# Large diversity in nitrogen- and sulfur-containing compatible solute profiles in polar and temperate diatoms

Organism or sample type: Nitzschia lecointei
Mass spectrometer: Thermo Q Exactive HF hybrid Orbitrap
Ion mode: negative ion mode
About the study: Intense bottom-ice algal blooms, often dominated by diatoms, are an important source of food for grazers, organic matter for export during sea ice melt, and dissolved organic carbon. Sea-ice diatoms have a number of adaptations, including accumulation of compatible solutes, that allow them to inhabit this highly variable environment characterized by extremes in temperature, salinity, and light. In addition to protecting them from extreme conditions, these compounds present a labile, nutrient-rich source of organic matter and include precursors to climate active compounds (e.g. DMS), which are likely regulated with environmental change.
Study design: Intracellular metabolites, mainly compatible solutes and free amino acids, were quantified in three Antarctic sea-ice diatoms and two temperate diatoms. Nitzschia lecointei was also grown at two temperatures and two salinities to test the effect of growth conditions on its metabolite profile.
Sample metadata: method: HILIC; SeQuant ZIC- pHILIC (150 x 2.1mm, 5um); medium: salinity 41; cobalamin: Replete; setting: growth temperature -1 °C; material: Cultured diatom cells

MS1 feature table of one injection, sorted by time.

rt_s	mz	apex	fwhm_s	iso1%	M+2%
379	114.935	4.6e5	21	-	-
381	141.001	1.4e5	37	-	-
381	74.993	1.2e5	12	-	-
383	120.056	4.7e5	7	-	-
383	157.015	4.6e5	276	-	-
383	171.067	4.0e5	5	-	-
383	118.040	4.0e5	5	-	-
383	105.045	3.9e5	8	-	-
383	157.051	3.5e5	9	-	-
383	131.035	3.5e5	7	-	-
383	148.051	3.2e5	9	-	-
383	159.067	2.7e5	10	-	-
383	175.062	2.4e5	7	-	-
383	122.035	2.0e5	12	-	-
383	144.056	1.8e5	16	-	-
383	214.079	1.6e5	19	-	-
383	189.078	1.3e5	16	-	-
383	117.928	1.3e5	38	-	-
383	130.040	4.7e5	6	-	-
384	60.869	5.4e5	11	-	-
384	108.019	9.4e4	10	-	-
384	168.049	8.1e4	16	-	-
385	136.051	2.6e5	8	-	-
385	186.078	2.1e5	18	-	-
385	146.071	2.0e5	7	-	-
386	145.051	4.1e5	16	-	-
386	133.051	2.4e5	10	-	-
386	163.062	2.2e5	11	-	-
386	96.056	1.6e5	16	-	-
386	124.051	1.6e5	14	-	-
386	206.163	1.2e5	9	-	-
390	61.027	2.7e5	18	-	-
390	84.008	1.7e5	30	-	-
391	227.463	1.9e5	19	-	-
392	114.935	4.9e5	17	-	-
392	214.080	2.5e5	28	-	-
392	61.009	1.4e5	12	-	-
393	61.003	2.2e5	9	-	-
393	227.460	2.0e5	9	-	-
393	60.978	2.0e5	20	-	-
